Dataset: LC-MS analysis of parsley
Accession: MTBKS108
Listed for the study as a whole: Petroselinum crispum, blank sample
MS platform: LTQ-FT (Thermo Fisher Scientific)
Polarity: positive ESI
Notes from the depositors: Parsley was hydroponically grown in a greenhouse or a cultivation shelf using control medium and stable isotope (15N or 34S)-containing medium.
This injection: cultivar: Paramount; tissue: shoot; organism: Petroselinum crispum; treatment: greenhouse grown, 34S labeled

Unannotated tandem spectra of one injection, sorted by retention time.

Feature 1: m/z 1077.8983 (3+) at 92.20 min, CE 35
M/Z | Int.
1951.9498 | 77
1853.4910 | 100
1810.5813 | 39
1478.2394 | 28
1311.9270 | 58
1229.2642 | 36
1220.1741 | 78
1047.2427 | 46
1044.1777 | 57
1033.3698 | 33
792.2234 | 32
788.2303 | 75
754.1111 | 57
676.6675 | 65

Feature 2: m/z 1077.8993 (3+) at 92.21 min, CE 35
M/Z | Int.
1480.5305 | 59
1435.5577 | 66
1355.8405 | 48
1221.0626 | 72
1017.2534 | 40
1000.1211 | 56
978.3619 | 100
933.8700 | 98
891.2363 | 37
793.0887 | 50
742.9692 | 40
675.6278 | 46
503.6704 | 56
432.4451 | 42

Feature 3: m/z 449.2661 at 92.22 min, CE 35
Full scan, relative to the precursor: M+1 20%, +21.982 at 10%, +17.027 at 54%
M/Z | Int.
431.3755 | 100
413.7906 | 10
405.1161 | 19
391.2827 | 19
389.4024 | 10
374.9850 | 12
361.3646 | 22
359.3328 | 12
337.3887 | 44
313.3173 | 11
308.1638 | 22
291.3214 | 10
287.0643 | 11
267.8714 | 10

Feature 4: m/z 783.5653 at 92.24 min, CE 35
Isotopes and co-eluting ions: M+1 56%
M/Z | Int.
765.4623 | 60
748.6202 | 46
725.3551 | 48
639.3854 | 48
635.6095 | 35
624.6060 | 83
615.2947 | 41
521.2581 | 93
511.4880 | 61
503.3518 | 100
469.0414 | 52
415.9594 | 38
351.2409 | 90
319.2227 | 42

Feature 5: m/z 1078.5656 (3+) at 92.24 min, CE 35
M/Z | Int.
1522.2380 | 43
1247.3586 | 32
1231.7410 | 28
1230.8857 | 25
1221.6217 | 55
1049.2744 | 100
1001.0724 | 43
999.9698 | 31
992.1445 | 40
934.2292 | 52
924.9055 | 25
917.4700 | 32
761.5391 | 26
489.5665 | 37

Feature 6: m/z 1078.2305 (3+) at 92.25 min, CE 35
M/Z | Int.
1391.4467 | 55
1363.4596 | 60
1362.1661 | 55
1220.9592 | 57
1057.3103 | 53
1049.3700 | 65
1045.2908 | 55
1033.8275 | 56
977.5078 | 100
976.2356 | 45
884.7638 | 63
859.4779 | 62
791.5406 | 57
718.7414 | 50

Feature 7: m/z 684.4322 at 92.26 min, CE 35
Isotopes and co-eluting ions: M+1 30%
M/Z | Int.
666.4404 | 14
648.8279 | 11
631.2137 | 7
552.2393 | 4
505.0403 | 16
487.5062 | 100
469.2451 | 4
308.2568 | 4
307.2694 | 5

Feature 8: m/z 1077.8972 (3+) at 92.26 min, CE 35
M/Z | Int.
1463.2484 | 64
1405.6534 | 46
1371.4437 | 48
1363.7550 | 55
1312.5879 | 47
1049.3982 | 46
1000.3296 | 60
841.5262 | 100
835.0693 | 60
790.8887 | 44
781.2232 | 53
675.7957 | 57
645.1880 | 55
567.2806 | 44

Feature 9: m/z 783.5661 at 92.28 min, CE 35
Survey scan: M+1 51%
M/Z | Int.
765.3607 | 100
754.1795 | 17
690.6891 | 18
633.3940 | 40
619.4868 | 18
611.6472 | 15
601.4135 | 29
595.4656 | 15
555.2081 | 24
521.5275 | 27
503.3261 | 14
371.3016 | 20
335.1039 | 24
310.3005 | 17

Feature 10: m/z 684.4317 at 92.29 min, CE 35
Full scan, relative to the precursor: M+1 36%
M/Z | Int.
666.6865 | 19
665.5578 | 10
649.5922 | 5
520.5118 | 5
505.1776 | 30
487.4467 | 100
307.0480 | 4
255.1310 | 4
227.1580 | 3

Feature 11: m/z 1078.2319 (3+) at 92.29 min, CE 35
M/Z | Int.
1480.8795 | 70
1400.0454 | 48
1364.0592 | 52
1232.8380 | 44
1221.4486 | 100
1220.6122 | 61
1126.2877 | 39
1048.7769 | 63
1000.1040 | 48
978.5731 | 40
835.5076 | 43
702.3598 | 44
432.4269 | 41
422.1030 | 41

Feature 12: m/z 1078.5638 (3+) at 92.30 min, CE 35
M/Z | Int.
1521.7883 | 100
1373.1476 | 51
1334.3265 | 51
1294.4860 | 49
1273.4038 | 58
1221.8662 | 84
1221.1917 | 74
1129.5822 | 61
1050.4332 | 95
979.3728 | 48
898.0363 | 60
868.5824 | 48
774.6125 | 64
703.5352 | 76

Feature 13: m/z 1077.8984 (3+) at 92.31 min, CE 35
M/Z | Int.
1738.6422 | 38
1371.4083 | 54
1356.0430 | 100
1059.9105 | 45
1000.7654 | 56
981.5486 | 65
791.2902 | 82
790.1666 | 63
774.2427 | 51
587.9900 | 43
543.4236 | 47
489.5696 | 49
420.2532 | 69
360.2977 | 86

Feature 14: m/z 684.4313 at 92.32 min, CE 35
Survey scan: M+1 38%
M/Z | Int.
666.8054 | 15
665.6214 | 8
649.2933 | 6
648.6022 | 9
631.1978 | 6
551.8843 | 4
505.5264 | 12
504.8113 | 8
487.4312 | 100
469.4376 | 10
413.2314 | 5
307.3138 | 5
295.0718 | 4
255.2181 | 7

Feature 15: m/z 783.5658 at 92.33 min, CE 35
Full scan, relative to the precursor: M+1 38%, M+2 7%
M/Z | Int.
765.3847 | 100
731.4102 | 37
723.4293 | 60
708.8906 | 36
643.7445 | 38
621.1670 | 38
601.3583 | 34
503.4155 | 67
439.0098 | 38
429.4556 | 33
402.9911 | 32
399.0692 | 36
327.0814 | 38
253.2800 | 31

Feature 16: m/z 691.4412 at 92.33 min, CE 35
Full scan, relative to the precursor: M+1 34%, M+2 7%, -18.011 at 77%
M/Z | Int.
673.3875 | 100
655.5621 | 28
637.4708 | 10
625.3875 | 7
529.5355 | 43
493.3210 | 43
492.3245 | 33
491.3944 | 23
413.2017 | 9
403.0864 | 7
387.0154 | 8
337.3763 | 12
335.3070 | 19
267.1842 | 9

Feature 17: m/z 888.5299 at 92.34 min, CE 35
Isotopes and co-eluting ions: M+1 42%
M/Z | Int.
855.2706 | 39
744.8577 | 20
675.6142 | 28
674.4002 | 39
640.2747 | 19
638.1669 | 35
613.3170 | 20
590.6441 | 18
536.5529 | 16
531.5932 | 68
530.4998 | 47
529.6779 | 100
451.4246 | 16
338.1837 | 24

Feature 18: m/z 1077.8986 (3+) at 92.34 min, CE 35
M/Z | Int.
1404.1884 | 40
1362.5151 | 84
1255.4999 | 89
1131.1592 | 63
1091.7673 | 100
1049.3062 | 41
1017.3677 | 43
1000.6572 | 65
933.7643 | 46
885.2316 | 40
741.3010 | 84
675.4950 | 48
627.3962 | 61
590.2631 | 42

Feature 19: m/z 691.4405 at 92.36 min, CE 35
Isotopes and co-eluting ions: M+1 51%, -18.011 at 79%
M/Z | Int.
673.5344 | 100
672.8763 | 26
655.4477 | 51
637.2944 | 17
617.6231 | 18
547.4937 | 30
529.5258 | 78
493.4214 | 72
492.1627 | 98
491.1447 | 17
441.2354 | 26
411.1850 | 19
351.1904 | 20
267.2274 | 28

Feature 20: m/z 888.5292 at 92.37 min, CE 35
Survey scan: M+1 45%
M/Z | Int.
872.6985 | 28
853.8459 | 82
847.3621 | 32
803.7502 | 36
760.9371 | 25
715.4084 | 27
707.4756 | 35
657.8235 | 40
611.6401 | 42
562.6582 | 32
531.3483 | 94
530.4346 | 99
529.2838 | 100
374.2723 | 46

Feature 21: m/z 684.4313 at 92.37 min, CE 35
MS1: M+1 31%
M/Z | Int.
667.6896 | 23
649.8572 | 36
632.6838 | 12
567.1320 | 18
551.1538 | 10
545.0751 | 8
518.6210 | 9
506.2657 | 18
505.0350 | 11
488.4308 | 100
471.0987 | 16
391.2167 | 10
355.1519 | 8
255.2625 | 9

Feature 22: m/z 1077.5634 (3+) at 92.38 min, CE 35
M/Z | Int.
1421.6921 | 51
1361.7596 | 41
1220.8115 | 32
1059.9048 | 72
1043.4648 | 41
1041.3698 | 51
1017.1509 | 100
965.5369 | 30
950.5205 | 31
934.8499 | 45
790.4103 | 31
739.2634 | 69
660.8076 | 34
577.0469 | 78

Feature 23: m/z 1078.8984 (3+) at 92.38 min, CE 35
M/Z | Int.
1605.7156 | 30
1562.7017 | 27
1406.9093 | 39
1365.8176 | 28
1364.9283 | 35
1119.3376 | 31
1094.4929 | 31
1049.4265 | 32
1020.0889 | 33
1000.8850 | 41
934.0674 | 31
927.3639 | 40
925.2660 | 100
898.6179 | 31

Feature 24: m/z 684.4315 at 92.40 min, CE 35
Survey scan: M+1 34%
M/Z | Int.
667.1990 | 16
657.7094 | 20
649.7312 | 26
639.0502 | 29
626.2874 | 15
623.3810 | 20
601.4736 | 14
505.9413 | 13
505.3232 | 22
503.2064 | 21
488.5189 | 100
487.8663 | 38
473.1851 | 24
355.2469 | 13

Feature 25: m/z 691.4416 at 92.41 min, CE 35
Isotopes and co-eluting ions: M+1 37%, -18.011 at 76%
M/Z | Int.
673.4886 | 81
655.6879 | 29
654.9456 | 15
631.5411 | 13
547.1810 | 18
529.5700 | 24
519.4274 | 14
494.4022 | 21
493.4156 | 100
492.3347 | 77
491.2681 | 19
441.3266 | 23
440.1458 | 21
269.2134 | 23

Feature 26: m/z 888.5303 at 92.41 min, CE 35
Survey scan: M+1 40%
M/Z | Int.
844.3797 | 61
776.5535 | 40
683.9063 | 23
675.0327 | 24
674.3740 | 79
615.6472 | 52
531.5338 | 100
530.5007 | 94
526.3053 | 43
423.1292 | 23
414.0478 | 43
392.1089 | 23
376.4433 | 23
336.3950 | 39

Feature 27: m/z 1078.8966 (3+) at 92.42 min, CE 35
M/Z | Int.
1479.0817 | 87
1419.3903 | 75
1407.5630 | 96
1365.4215 | 77
1324.0490 | 72
1256.9060 | 97
1094.4878 | 64
1092.5542 | 66
1050.4148 | 85
934.0028 | 100
888.7782 | 82
884.5714 | 67
585.1840 | 82
489.5311 | 84

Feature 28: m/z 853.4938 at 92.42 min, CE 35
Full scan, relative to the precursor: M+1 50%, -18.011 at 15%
M/Z | Int.
837.2761 | 100
835.8464 | 61
808.6570 | 24
794.2973 | 51
774.4194 | 25
720.2830 | 43
655.1122 | 51
617.3571 | 34
491.4341 | 29
451.9661 | 26
446.4579 | 60
371.3988 | 70
319.1888 | 60
284.1223 | 30

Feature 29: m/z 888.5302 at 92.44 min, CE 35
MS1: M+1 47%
M/Z | Int.
870.1465 | 3
691.3569 | 13
673.4243 | 53
637.4958 | 5
609.3361 | 3
547.3685 | 6
529.4216 | 100
511.4225 | 15
475.3887 | 4
437.1924 | 6
411.4178 | 5
409.4384 | 3

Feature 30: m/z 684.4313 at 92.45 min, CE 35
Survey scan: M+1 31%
M/Z | Int.
667.8616 | 24
667.1696 | 27
650.3222 | 11
649.5173 | 43
639.4194 | 10
625.4000 | 24
572.8731 | 8
529.2453 | 9
505.4296 | 16
488.3248 | 100
487.4611 | 24
471.3395 | 7
425.2792 | 7
307.2150 | 24

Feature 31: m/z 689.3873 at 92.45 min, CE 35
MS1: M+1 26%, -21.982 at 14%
M/Z | Int.
491.2789 | 100
439.2516 | 22

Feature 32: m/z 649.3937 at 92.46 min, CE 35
M/Z | Int.
640.2540 | 28
631.2491 | 100
613.3018 | 36
589.0101 | 58
575.3456 | 39
557.3751 | 16
505.4095 | 35
487.3507 | 52
477.2682 | 22
435.5226 | 18
395.3388 | 32
359.1179 | 26
313.3216 | 16
271.0964 | 83

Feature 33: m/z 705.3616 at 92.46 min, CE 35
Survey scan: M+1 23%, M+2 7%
M/Z | Int.
687.3910 | 54
686.6645 | 68
645.4269 | 51
617.4941 | 23
589.4479 | 19
575.5146 | 100
517.2875 | 35
507.3567 | 81
491.2150 | 22
459.2947 | 18
455.2465 | 18
349.3658 | 19
297.1823 | 18
262.2878 | 21

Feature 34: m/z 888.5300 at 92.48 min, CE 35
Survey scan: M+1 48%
M/Z | Int.
852.2704 | 3
835.2514 | 10
754.4055 | 5
691.5303 | 8
673.2913 | 63
637.2189 | 6
619.5194 | 3
547.3558 | 6
529.4354 | 100
511.5239 | 9
475.1392 | 4
473.5045 | 3
443.4556 | 4
437.1808 | 3

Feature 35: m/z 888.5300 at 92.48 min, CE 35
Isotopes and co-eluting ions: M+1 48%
M/Z | Int.
871.4041 | 26
853.5991 | 17
836.0142 | 12
829.7966 | 14
727.5700 | 7
692.4698 | 12
674.4408 | 90
673.2379 | 13
643.1323 | 8
530.4848 | 100
529.3764 | 33
446.6965 | 11
431.3026 | 7
387.4600 | 7

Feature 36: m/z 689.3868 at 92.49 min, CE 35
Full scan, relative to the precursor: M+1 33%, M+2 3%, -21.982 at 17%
M/Z | Int.
491.3397 | 100
439.3087 | 20

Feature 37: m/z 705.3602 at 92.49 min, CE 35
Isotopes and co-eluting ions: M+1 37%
M/Z | Int.
687.6738 | 24
686.8759 | 100
674.8011 | 12
658.6245 | 12
645.3686 | 20
607.2943 | 12
575.7725 | 17
571.0533 | 12
544.2706 | 13
507.1763 | 57
491.2552 | 16
455.1157 | 29
384.2792 | 12
367.0925 | 15

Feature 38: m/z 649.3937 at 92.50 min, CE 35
M/Z | Int.
631.4211 | 100
613.3233 | 16
603.5995 | 20
589.3959 | 14
564.3950 | 12
535.0081 | 14
503.2719 | 12
489.3547 | 12
487.5052 | 48
473.2254 | 11
471.3804 | 13
397.1109 | 18
367.1867 | 11
271.1787 | 24

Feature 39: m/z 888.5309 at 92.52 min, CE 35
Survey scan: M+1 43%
M/Z | Int.
870.1258 | 7
835.4046 | 3
691.1757 | 11
673.5305 | 42
672.9207 | 5
655.6202 | 9
637.5601 | 5
619.2518 | 4
595.5521 | 7
590.3056 | 4
582.3167 | 3
529.4088 | 100
511.4594 | 8
455.3097 | 12

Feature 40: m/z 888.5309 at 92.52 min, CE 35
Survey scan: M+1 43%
M/Z | Int.
847.6772 | 9
823.2914 | 8
801.8063 | 11
691.7510 | 15
675.1962 | 22
674.2371 | 65
612.5074 | 10
609.0228 | 14
530.3145 | 100
512.2647 | 17
438.4869 | 15
418.3851 | 9
369.0449 | 10
345.1740 | 9

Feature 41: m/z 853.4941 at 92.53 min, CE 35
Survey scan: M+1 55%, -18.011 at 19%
M/Z | Int.
835.3180 | 100
807.1746 | 21
793.7039 | 68
792.7520 | 38
691.4163 | 45
690.5024 | 42
675.5247 | 21
673.3818 | 59
647.3079 | 18
643.5721 | 32
615.3747 | 40
600.8365 | 37
501.2477 | 27
335.1996 | 24

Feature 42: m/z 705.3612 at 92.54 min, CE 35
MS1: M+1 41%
M/Z | Int.
687.3974 | 63
686.6159 | 100
682.5322 | 28
673.6027 | 38
659.7037 | 21
645.2394 | 53
643.5623 | 18
617.4545 | 30
575.4501 | 86
547.5738 | 26
507.1945 | 64
491.2202 | 35
455.3741 | 31
439.5339 | 27

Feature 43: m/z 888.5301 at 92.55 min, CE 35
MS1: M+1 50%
M/Z | Int.
871.5183 | 23
853.3635 | 33
831.2798 | 25
829.5620 | 20
674.5455 | 61
673.5717 | 17
637.1962 | 17
565.3645 | 23
530.4122 | 100
529.6499 | 68
515.1852 | 13
471.2291 | 16
444.3348 | 18
438.6920 | 16

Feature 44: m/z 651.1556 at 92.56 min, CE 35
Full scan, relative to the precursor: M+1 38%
M/Z | Int.
564.9484 | 6
519.0403 | 63
475.0536 | 4
433.1341 | 5
270.9971 | 100

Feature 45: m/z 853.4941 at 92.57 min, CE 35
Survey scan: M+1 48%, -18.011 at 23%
M/Z | Int.
809.4003 | 46
799.5001 | 68
721.4410 | 100
705.4799 | 44
621.6502 | 44
603.2070 | 62
533.9007 | 55
503.7112 | 44
501.2293 | 71
462.2182 | 50
461.2108 | 38
381.0763 | 36
369.0002 | 41
290.9530 | 53

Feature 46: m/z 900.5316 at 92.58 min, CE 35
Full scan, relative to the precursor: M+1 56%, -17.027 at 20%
M/Z | Int.
881.8754 | 36
840.9245 | 32
812.4772 | 49
766.0582 | 100
738.4316 | 36
736.6789 | 55
730.6313 | 47
718.6296 | 45
707.5503 | 32
683.9628 | 32
677.6266 | 79
562.0617 | 53
542.5948 | 75
437.3262 | 71

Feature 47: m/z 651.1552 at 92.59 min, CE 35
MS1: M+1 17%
M/Z | Int.
565.1726 | 5
519.1182 | 63
475.0969 | 3
433.0112 | 5
271.1676 | 100

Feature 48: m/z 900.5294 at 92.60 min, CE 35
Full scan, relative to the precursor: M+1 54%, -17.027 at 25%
M/Z | Int.
883.1332 | 58
882.4747 | 85
831.9130 | 27
822.7870 | 100
818.8605 | 42
766.0505 | 32
738.8084 | 86
694.2913 | 35
674.8755 | 30
657.4106 | 27
568.5609 | 29
455.4417 | 50
352.9754 | 64
328.1753 | 44

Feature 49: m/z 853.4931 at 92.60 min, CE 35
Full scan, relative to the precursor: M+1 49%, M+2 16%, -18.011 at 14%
M/Z | Int.
835.4864 | 29
814.9886 | 23
807.4941 | 61
794.8066 | 47
782.8792 | 47
777.3657 | 25
737.7305 | 25
675.5532 | 31
665.4863 | 29
609.2047 | 41
597.0630 | 23
549.5962 | 23
529.4211 | 100
511.4001 | 31

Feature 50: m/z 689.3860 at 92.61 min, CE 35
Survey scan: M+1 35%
M/Z | Int.
492.4141 | 3
491.3228 | 100
439.3242 | 23

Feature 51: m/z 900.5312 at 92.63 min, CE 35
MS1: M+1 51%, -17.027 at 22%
M/Z | Int.
882.6957 | 49
864.3351 | 41
855.9164 | 48
839.8683 | 28
819.6987 | 30
771.5880 | 100
658.1727 | 43
654.2796 | 46
592.1534 | 65
558.1938 | 25
513.0724 | 45
486.3665 | 30
481.2856 | 22
454.1497 | 25

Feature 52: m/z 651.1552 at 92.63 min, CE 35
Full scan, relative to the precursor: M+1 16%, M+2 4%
M/Z | Int.
565.0178 | 4
519.0601 | 65
433.1182 | 5
403.1046 | 4
271.0297 | 100

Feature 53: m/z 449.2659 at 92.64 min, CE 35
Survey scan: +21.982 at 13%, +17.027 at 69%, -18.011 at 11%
M/Z | Int.
432.1222 | 10
431.2903 | 100
430.1634 | 13
405.3064 | 8
403.4684 | 17
391.4236 | 35
381.3873 | 12
380.6784 | 10
377.0317 | 8
363.0670 | 12
361.4002 | 18
287.2349 | 11
273.1219 | 10
264.9417 | 7

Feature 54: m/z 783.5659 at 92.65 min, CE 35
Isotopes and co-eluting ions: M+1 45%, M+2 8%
M/Z | Int.
766.5912 | 54
748.2782 | 100
744.2382 | 79
654.3547 | 38
638.1786 | 34
636.6878 | 30
606.6236 | 53
521.3510 | 40
504.5127 | 67
471.1404 | 31
456.0057 | 37
448.7497 | 26
439.7770 | 42
312.9694 | 49

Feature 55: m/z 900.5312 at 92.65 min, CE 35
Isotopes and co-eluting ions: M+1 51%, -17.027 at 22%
M/Z | Int.
871.5843 | 52
867.5941 | 47
853.1927 | 38
765.9401 | 36
700.3571 | 42
694.5836 | 64
659.3295 | 100
645.3012 | 51
632.4276 | 49
553.5306 | 42
538.0625 | 66
528.9095 | 30
491.4432 | 34
359.4392 | 49

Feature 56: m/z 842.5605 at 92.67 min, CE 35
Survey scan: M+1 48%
M/Z | Int.
824.3747 | 51
807.3854 | 35
795.9027 | 34
745.3124 | 20
703.3469 | 26
680.5242 | 64
678.5927 | 67
677.4999 | 19
631.6437 | 23
564.1262 | 35
551.3524 | 100
549.2247 | 18
505.2704 | 26
455.2758 | 34

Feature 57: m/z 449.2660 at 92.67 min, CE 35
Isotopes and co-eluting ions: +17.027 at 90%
M/Z | Int.
431.5189 | 34
430.7941 | 30
419.3365 | 6
403.4073 | 7
391.2627 | 18
389.3110 | 17
360.1362 | 9
349.3344 | 9
337.4113 | 100
325.2245 | 9
309.2747 | 12
287.0128 | 17
187.2355 | 7
168.9979 | 29

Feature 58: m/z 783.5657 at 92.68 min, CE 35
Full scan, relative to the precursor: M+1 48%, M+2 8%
M/Z | Int.
767.2034 | 56
766.4238 | 100
724.3169 | 40
695.6713 | 42
643.2916 | 54
622.7236 | 43
562.6260 | 38
547.8161 | 72
521.0405 | 54
504.4468 | 54
444.9932 | 41
418.5032 | 52
323.2646 | 48
228.2630 | 57

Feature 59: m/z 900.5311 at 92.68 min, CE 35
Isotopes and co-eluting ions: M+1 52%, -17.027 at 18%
M/Z | Int.
865.5844 | 45
857.5508 | 100
855.3276 | 64
841.5042 | 57
799.6603 | 47
783.0646 | 47
726.4974 | 48
721.7978 | 45
689.1522 | 49
673.3884 | 75
669.0781 | 53
575.4979 | 46
529.5447 | 46
497.7847 | 76

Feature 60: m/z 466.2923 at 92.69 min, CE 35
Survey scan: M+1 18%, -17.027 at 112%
M/Z | Int.
448.4742 | 58
438.1383 | 16
431.7837 | 28
430.3267 | 34
407.2032 | 15
406.2864 | 36
403.1494 | 37
364.7204 | 22
349.3682 | 27
339.2689 | 38
316.2073 | 16
272.9980 | 50
270.3358 | 100
214.2224 | 19

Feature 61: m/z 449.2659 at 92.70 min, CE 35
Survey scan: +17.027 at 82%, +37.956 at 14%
M/Z | Int.
439.8202 | 24
433.2190 | 12
431.3309 | 100
418.4893 | 10
413.8699 | 19
405.4818 | 13
403.2925 | 9
391.3690 | 20
386.1272 | 9
383.0546 | 6
381.2823 | 10
361.1742 | 14
337.3169 | 84
318.7430 | 7

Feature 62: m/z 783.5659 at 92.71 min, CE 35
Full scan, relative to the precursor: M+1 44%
M/Z | Int.
767.2375 | 100
766.1359 | 35
722.0289 | 54
721.1501 | 29
712.7338 | 33
666.5444 | 35
612.9839 | 36
604.5222 | 38
544.7820 | 58
499.7906 | 31
438.2855 | 29
427.2003 | 34
414.1420 | 34
403.2440 | 30

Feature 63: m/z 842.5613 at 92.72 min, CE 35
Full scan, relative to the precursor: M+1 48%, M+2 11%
M/Z | Int.
806.3842 | 37
798.3017 | 34
782.4009 | 69
780.2318 | 32
766.6445 | 32
709.9622 | 36
695.5530 | 85
678.5179 | 100
668.4980 | 33
662.3408 | 94
654.3172 | 31
560.1740 | 39
551.3818 | 55
533.5963 | 38

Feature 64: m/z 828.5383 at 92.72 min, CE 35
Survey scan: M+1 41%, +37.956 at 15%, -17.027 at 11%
M/Z | Int.
811.0595 | 8
810.0802 | 7
796.3712 | 100
786.3333 | 8
782.3132 | 11
742.2783 | 9
676.9604 | 14
670.1750 | 7
666.4333 | 35
634.2892 | 10
592.4827 | 9
520.0620 | 9
492.6810 | 9
357.2949 | 12

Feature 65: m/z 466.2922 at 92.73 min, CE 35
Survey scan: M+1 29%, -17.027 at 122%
M/Z | Int.
449.0390 | 46
448.2427 | 100
438.8259 | 15
434.0951 | 20
428.4575 | 32
425.0931 | 22
420.4250 | 24
396.0008 | 20
377.4534 | 38
357.1667 | 19
330.8004 | 16
291.3549 | 30
280.1953 | 32
185.2348 | 15

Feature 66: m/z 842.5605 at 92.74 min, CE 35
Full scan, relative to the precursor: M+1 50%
M/Z | Int.
825.3228 | 19
824.0589 | 43
724.6272 | 18
682.9730 | 23
680.6096 | 34
679.5360 | 18
678.3748 | 100
652.6177 | 18
615.3690 | 52
551.3340 | 23
498.5337 | 48
463.2933 | 19
456.0218 | 69
429.4617 | 29

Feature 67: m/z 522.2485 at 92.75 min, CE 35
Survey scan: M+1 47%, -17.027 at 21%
M/Z | Int.
507.9431 | 6
505.2880 | 100
504.5506 | 86
503.7032 | 25
492.4820 | 11
491.4183 | 4
486.3989 | 4
462.3081 | 22
434.3535 | 4
433.3723 | 13
373.3415 | 3
337.3309 | 15
297.2773 | 6
184.0754 | 24

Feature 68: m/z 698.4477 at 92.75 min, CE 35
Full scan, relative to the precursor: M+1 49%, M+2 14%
M/Z | Int.
680.0752 | 17
663.1198 | 19
645.1613 | 26
600.8795 | 6
582.2290 | 7
564.3157 | 14
526.9056 | 6
516.3684 | 7
512.5923 | 13
501.4562 | 100
500.7694 | 8
487.3395 | 22
283.1981 | 9
234.9146 | 6

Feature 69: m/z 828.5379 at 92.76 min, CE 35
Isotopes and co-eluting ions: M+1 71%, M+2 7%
M/Z | Int.
810.1041 | 10
796.3286 | 100
782.1951 | 9
770.3851 | 17
768.4933 | 12
743.3786 | 9
715.5208 | 10
666.4415 | 29
625.6738 | 8
616.5286 | 8
586.2206 | 10
548.2516 | 13
520.0661 | 9
502.3484 | 16

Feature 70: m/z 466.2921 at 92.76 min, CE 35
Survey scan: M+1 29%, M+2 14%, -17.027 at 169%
M/Z | Int.
451.1977 | 100
447.6759 | 43
416.3474 | 52
408.3849 | 59
391.7900 | 26
380.1025 | 45
376.2333 | 100
340.1078 | 48
334.2897 | 49
304.9684 | 32
278.2341 | 35
272.1850 | 54
208.0814 | 31
191.1440 | 34

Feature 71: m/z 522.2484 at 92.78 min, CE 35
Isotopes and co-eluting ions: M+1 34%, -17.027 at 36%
M/Z | Int.
505.2348 | 100
504.4769 | 51
503.7126 | 5
486.7512 | 4
440.2732 | 3
417.0105 | 3
296.8045 | 13
291.2891 | 3
219.1251 | 3
183.9338 | 14

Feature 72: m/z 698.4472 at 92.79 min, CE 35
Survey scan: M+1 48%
M/Z | Int.
681.4012 | 9
666.5384 | 15
665.3106 | 14
663.3809 | 15
645.4774 | 95
634.3497 | 14
585.3580 | 15
535.8506 | 10
501.4266 | 100
483.3738 | 11
379.4330 | 14
354.9183 | 14
350.8959 | 10
318.0690 | 14

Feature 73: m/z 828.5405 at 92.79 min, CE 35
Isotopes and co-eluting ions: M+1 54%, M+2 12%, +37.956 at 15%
M/Z | Int.
811.4684 | 12
810.8398 | 27
809.9996 | 15
796.4105 | 100
741.2220 | 8
718.3837 | 12
703.3357 | 8
698.6332 | 12
666.3821 | 32
645.8188 | 24
638.4254 | 9
607.3525 | 9
548.5623 | 20
502.2725 | 8

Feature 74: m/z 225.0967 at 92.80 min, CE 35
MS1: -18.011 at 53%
M/Z | Int.
209.0278 | 6
208.2228 | 17
207.0729 | 98
197.0702 | 7
189.0367 | 22
183.9415 | 100
182.9240 | 27
180.8998 | 7
179.1263 | 12
168.9918 | 8
164.9721 | 13
155.0748 | 6
122.9801 | 5
104.8854 | 5

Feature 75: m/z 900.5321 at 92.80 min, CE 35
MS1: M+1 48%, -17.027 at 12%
M/Z | Int.
826.9274 | 48
767.4064 | 75
751.2031 | 100
739.4874 | 72
737.2526 | 51
673.3941 | 67
653.6038 | 79
649.0739 | 100
634.5772 | 48
623.5132 | 49
595.5582 | 54
581.2606 | 47
455.1149 | 43
405.3636 | 46

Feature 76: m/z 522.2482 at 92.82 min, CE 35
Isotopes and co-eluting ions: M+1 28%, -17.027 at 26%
M/Z | Int.
505.1132 | 100
504.4709 | 56
487.3644 | 3
476.5534 | 4
473.4766 | 4
337.2510 | 10
270.3083 | 10
248.0500 | 3
184.1205 | 6

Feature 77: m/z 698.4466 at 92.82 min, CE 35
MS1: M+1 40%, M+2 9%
M/Z | Int.
681.6434 | 11
680.2817 | 20
679.3843 | 5
663.3018 | 9
655.3951 | 5
645.2847 | 32
625.5432 | 12
609.6525 | 7
599.9962 | 6
580.5475 | 6
501.4622 | 100
479.1301 | 9
446.5291 | 6
317.3577 | 10

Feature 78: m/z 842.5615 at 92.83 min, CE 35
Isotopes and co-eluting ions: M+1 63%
M/Z | Int.
825.3226 | 100
783.3238 | 25
713.2026 | 33
695.3470 | 20
679.5844 | 24
663.3065 | 41
632.5972 | 20
631.2083 | 36
581.5211 | 26
565.7350 | 21
551.3736 | 32
535.2350 | 36
533.5558 | 19
507.2549 | 19

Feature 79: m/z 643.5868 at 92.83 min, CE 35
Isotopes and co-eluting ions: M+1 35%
M/Z | Int.
626.3809 | 30
625.5413 | 100
611.4330 | 29
585.2838 | 45
551.2888 | 27
545.3479 | 77
509.2623 | 29
491.5226 | 34
462.5154 | 41
413.3668 | 35
369.1973 | 30
339.3300 | 31
267.2176 | 46
236.8112 | 32

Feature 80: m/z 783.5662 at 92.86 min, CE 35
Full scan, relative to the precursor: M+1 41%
M/Z | Int.
765.4571 | 37
739.7966 | 17
723.4684 | 18
672.0407 | 30
653.3202 | 28
611.1555 | 20
596.9686 | 28
593.4448 | 26
586.6978 | 20
521.3998 | 36
503.4016 | 100
479.2891 | 24
406.2329 | 18
397.4355 | 16

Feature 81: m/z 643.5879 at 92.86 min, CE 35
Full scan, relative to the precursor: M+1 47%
M/Z | Int.
625.6086 | 100
613.4963 | 29
609.2961 | 18
594.3672 | 17
593.5667 | 18
589.2712 | 18
585.3216 | 39
543.3067 | 40
540.3126 | 15
533.5867 | 19
473.3240 | 16
417.1205 | 24
353.2668 | 15
289.0332 | 22

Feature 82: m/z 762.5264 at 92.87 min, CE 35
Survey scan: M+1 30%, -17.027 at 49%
M/Z | Int.
745.7250 | 30
744.7905 | 100
743.9903 | 34
726.6031 | 50
702.9269 | 30
698.9092 | 31
694.5658 | 30
691.3492 | 24
675.4979 | 24
633.3600 | 22
541.3621 | 20
529.0939 | 18
485.1890 | 38
312.1850 | 21

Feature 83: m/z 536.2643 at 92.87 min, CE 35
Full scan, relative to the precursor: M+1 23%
M/Z | Int.
519.4835 | 4
518.5201 | 23
517.6009 | 10
505.0588 | 100
503.0504 | 4
500.6689 | 3
486.9736 | 4
399.1303 | 7
384.9463 | 11
383.4274 | 3
281.1937 | 5
264.9519 | 5

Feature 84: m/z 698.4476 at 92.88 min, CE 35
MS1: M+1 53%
M/Z | Int.
681.2607 | 71
670.2631 | 32
665.4352 | 72
663.5018 | 34
656.2134 | 40
655.4040 | 45
646.6403 | 89
645.7652 | 69
623.4614 | 31
580.8283 | 32
502.4117 | 100
501.2039 | 45
483.5530 | 40
389.0853 | 29

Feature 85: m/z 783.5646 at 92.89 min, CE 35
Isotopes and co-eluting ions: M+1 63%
M/Z | Int.
765.1974 | 100
759.7960 | 43
723.0137 | 41
621.6898 | 39
583.4484 | 36
579.5981 | 34
567.5862 | 40
521.2184 | 48
503.3184 | 95
447.2321 | 48
389.3316 | 40
376.1805 | 39
375.2556 | 39
372.0923 | 33

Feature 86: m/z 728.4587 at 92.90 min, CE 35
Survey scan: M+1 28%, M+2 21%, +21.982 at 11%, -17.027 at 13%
M/Z | Int.
711.3994 | 47
710.7957 | 39
709.9389 | 96
696.7243 | 21
675.5602 | 23
599.4368 | 41
593.2495 | 19
531.3180 | 100
513.4212 | 55
459.5396 | 20
457.2826 | 26
375.3701 | 33
367.3563 | 21
214.9774 | 31

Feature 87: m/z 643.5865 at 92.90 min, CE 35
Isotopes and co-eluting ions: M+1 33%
M/Z | Int.
625.9739 | 33
625.2819 | 100
608.1899 | 13
590.1334 | 13
567.5122 | 15
515.5703 | 15
511.2982 | 12
439.2420 | 15
420.4590 | 12
397.1069 | 21
388.2207 | 12
376.7347 | 14
353.0374 | 14
264.7545 | 14

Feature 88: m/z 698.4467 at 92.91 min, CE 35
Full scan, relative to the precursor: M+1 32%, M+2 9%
M/Z | Int.
681.7343 | 68
681.0203 | 60
665.6818 | 23
646.1324 | 58
639.3404 | 29
628.9139 | 25
625.1105 | 30
621.6826 | 22
579.6428 | 24
559.2418 | 30
502.3995 | 100
501.4728 | 21
491.2426 | 21
367.2736 | 21

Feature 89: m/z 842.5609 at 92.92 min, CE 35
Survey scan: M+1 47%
M/Z | Int.
825.3471 | 57
815.3116 | 21
799.3290 | 22
784.5277 | 20
783.3869 | 28
745.4304 | 26
681.8209 | 21
678.5049 | 16
631.3163 | 21
604.3607 | 20
549.4802 | 41
541.2341 | 17
535.4304 | 100
465.2967 | 17

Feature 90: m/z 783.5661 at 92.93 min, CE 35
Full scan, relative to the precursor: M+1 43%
M/Z | Int.
766.6201 | 31
765.3418 | 86
748.0459 | 34
737.2724 | 36
625.2756 | 39
617.7424 | 39
586.4117 | 32
547.2829 | 47
521.0837 | 67
503.4503 | 100
481.3096 | 30
464.1523 | 37
451.2529 | 38
393.4056 | 35

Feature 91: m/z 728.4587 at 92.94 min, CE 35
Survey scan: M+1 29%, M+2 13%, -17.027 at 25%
M/Z | Int.
710.1478 | 60
693.3219 | 33
692.7094 | 28
685.8401 | 19
656.6495 | 31
599.6963 | 58
586.7318 | 18
560.1819 | 16
531.3993 | 100
513.5661 | 19
495.8458 | 16
398.2215 | 16
374.8697 | 17
275.2250 | 20
